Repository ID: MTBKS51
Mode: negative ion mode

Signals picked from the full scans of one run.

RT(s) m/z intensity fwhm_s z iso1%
395 146.939 1.1e1 6 - -
395 152.901 5.1e0 7 - -
395 138.871 6.1e0 7 - -
395 604.344 5.1e0 5 - -
396 178.976 9.1e0 4 - -
396 122.894 8.1e0 9 - -
396 187.846 5.1e0 6 - -
396 619.344 9.1e0 3 - -
397 162.840 2.1e1 3 - -
397 183.017 1.4e1 6 - -
397 126.883 5.1e0 4 - -
398 127.873 2.2e1 6 - -
398 115.923 2.1e1 12 - -
398 161.864 1.2e1 6 - -
399 135.896 4.3e0 6 - -
399 197.807 1.4e1 4 - -
400 112.983 6.1e0 5 - -
400 444.135 3.2e1 5 - -
400 102.947 2.5e1 5 - -
400 162.835 1.3e1 4 - -
401 137.009 4.9e1 71 - -
401 476.102 5.1e0 6 - -
402 170.835 2.9e1 5 - -
402 490.116 2.5e1 7 - -
402 146.934 9.1e0 3 - -
402 178.869 7.1e0 6 - -
402 133.016 5.1e0 6 - -
402 506.118 5.8e1 7 1 31
402 115.918 2.0e1 12 - -
402 153.872 5.7e0 5 - -
403 206.974 1.1e1 4 - -
403 141.864 7.1e0 9 - -
403 176.832 6.7e0 4 - -
404 183.017 1.6e1 6 - -
404 118.933 5.1e0 5 - -
404 170.833 2.8e1 9 - -
404 624.205 1.4e1 4 - -
404 603.335 1.3e1 5 - -
404 543.308 1.1e1 2 - -
405 101.938 9.1e0 3 - -
406 545.334 5.1e0 3 - -
407 125.907 5.4e0 5 - -
408 146.937 1.4e1 10 - -
408 180.860 1.1e1 3 - -
408 605.340 7.1e0 4 - -
409 159.874 8.1e0 4 - -
409 174.880 1.0e1 9 - -
409 178.976 9.1e0 2 - -
409 178.864 7.7e0 4 - -
410 160.840 2.2e1 6 - -
410 445.140 1.2e1 5 - -
410 174.830 1.4e1 8 - -
411 168.837 1.9e1 6 - -
411 216.864 4.2e0 4 - -
413 127.868 2.8e1 4 - -
413 134.990 1.0e1 5 - -
413 115.920 2.1e1 10 - -
413 118.992 8.7e0 7 - -
413 180.861 8.1e0 4 - -
413 126.882 5.1e0 6 - -
415 195.813 1.8e1 14 - -
416 197.811 2.2e1 6 - -
416 161.879 1.0e1 6 - -
416 141.866 9.1e0 3 - -
416 205.844 8.1e0 2 - -
417 101.943 9.1e0 9 - -
417 162.843 2.5e1 6 - -
417 199.813 1.2e1 6 - -
418 102.949 2.4e1 13 - -
418 118.987 6.1e0 4 - -
418 170.837 3.5e1 17 - -
419 145.934 1.0e1 7 - -
420 125.875 3.2e1 14 - -
420 100.929 1.4e1 6 - -
420 101.938 7.1e0 4 - -
421 100.933 1.3e1 8 - -
421 218.867 6.1e0 3 - -
422 168.837 2.0e1 7 - -
422 162.983 8.1e0 10 - -
422 135.902 5.1e0 8 - -
423 183.010 1.5e1 7 - -
423 103.917 1.3e1 4 - -
425 172.831 2.9e1 4 - -
425 174.828 1.6e1 5 - -
426 100.928 1.3e1 2 - -
426 115.922 2.1e1 4 - -
426 601.317 6.1e0 8 - -
428 218.872 9.1e0 5 - -
428 145.930 9.1e0 8 - -
429 172.836 3.1e1 3 - -
429 174.834 1.6e1 6 - -
429 141.867 1.0e1 8 - -
429 178.869 9.8e0 4 - -
429 136.873 7.1e0 5 - -
429 143.864 5.1e0 4 - -
430 115.918 2.0e1 8 - -
430 180.861 7.5e0 5 - -
431 173.872 1.0e1 5 - -
431 134.985 7.5e0 6 - -
431 102.951 2.7e1 2 - -
431 122.898 1.1e1 6 - -
432 127.871 2.6e1 16 - -
433 174.828 1.5e1 5 - -
433 180.857 1.0e1 4 - -
433 172.833 2.8e1 4 - -
433 146.935 1.3e1 5 - -
433 103.919 1.2e1 6 - -
434 125.873 3.3e1 12 - -
434 168.837 2.7e1 25 - -
434 143.859 6.5e0 6 - -
435 174.877 1.3e1 6 - -
435 170.833 3.6e1 14 - -
435 160.841 3.0e1 12 - -
435 206.973 1.2e1 5 - -
436 102.949 3.1e1 4 - -
436 164.837 1.3e1 2 - -
436 262.860 1.2e1 4 - -
436 162.838 3.0e1 14 - -
437 151.883 8.1e0 4 - -
437 352.851 4.1e0 4 - -
437 199.806 1.6e1 6 - -
437 163.862 8.4e0 4 - -
438 172.875 7.8e0 4 - -
438 136.865 6.3e0 6 - -
439 195.811 2.6e1 5 - -
439 134.988 1.0e1 9 - -
439 190.872 6.6e0 4 - -
439 159.866 1.3e1 5 - -
440 242.173 3.3e1 5 - -
440 160.844 2.9e1 7 - -
440 114.942 8.7e0 6 - -
440 135.895 6.1e0 6 - -
441 103.919 1.7e1 3 - -
441 164.838 8.1e0 3 - -
441 117.925 1.6e1 6 - -
442 195.814 2.6e1 6 - -
442 180.879 5.1e0 3 - -
442 229.010 5.1e0 5 - -
442 114.934 7.1e0 6 - -
443 145.933 1.4e1 10 - -
443 162.984 8.8e0 3 - -
444 177.855 6.1e0 5 - -
444 174.829 1.5e1 7 - -
445 162.839 3.6e1 27 - -
445 160.841 2.9e1 4 - -
446 141.870 9.1e0 5 - -
448 146.939 1.0e1 6 - -
449 125.873 3.5e1 18 - -
449 199.811 1.6e1 6 - -
449 134.873 1.1e1 5 - -
449 102.948 2.5e1 18 - -
449 117.931 1.5e1 5 - -
449 174.878 1.1e1 4 - -
449 173.870 1.0e1 5 - -
449 157.867 1.0e1 3 - -
450 160.842 3.1e1 3 - -
450 159.871 1.1e1 6 - -
450 136.907 6.9e0 5 - -
450 174.831 1.6e1 9 - -
450 145.927 1.0e1 3 - -
450 218.873 9.1e0 5 - -
450 118.924 6.5e0 8 - -
451 177.849 5.1e0 4 - -
452 173.867 9.1e0 6 - -
452 436.091 5.3e0 5 - -
452 135.902 6.1e0 3 - -
453 161.860 1.5e1 6 - -
453 115.919 2.6e1 42 - -
453 576.085 1.0e1 6 - -
453 157.860 8.1e0 5 - -
454 195.814 2.8e1 5 - -
454 162.983 7.9e0 7 - -
454 103.921 1.6e1 6 - -
455 160.847 2.6e1 4 - -
455 114.934 7.1e0 6 - -
455 123.900 5.4e0 3 - -
456 199.858 8.1e0 3 - -
457 100.930 1.7e1 7 - -
457 143.862 6.1e0 3 - -
457 143.099 5.2e0 4 - -
457 172.831 2.9e1 33 - -
457 146.937 1.3e1 5 - -
458 161.868 1.1e1 7 - -
458 122.892 9.0e0 10 - -
458 218.879 8.3e0 4 - -
459 199.810 1.5e1 4 - -
459 178.979 1.2e1 3 - -
459 141.868 1.2e1 5 - -
459 205.844 5.3e0 4 - -
460 183.013 1.1e1 6 - -
461 145.931 1.4e1 7 - -
461 160.842 3.3e1 8 - -
461 118.993 7.1e0 10 - -
462 164.833 9.1e0 5 - -
462 179.844 5.1e0 5 - -
462 143.867 7.9e0 5 - -
462 207.835 6.1e0 3 - -
463 199.810 1.6e1 4 - -
463 152.899 6.9e0 7 - -
463 190.882 5.1e0 5 - -
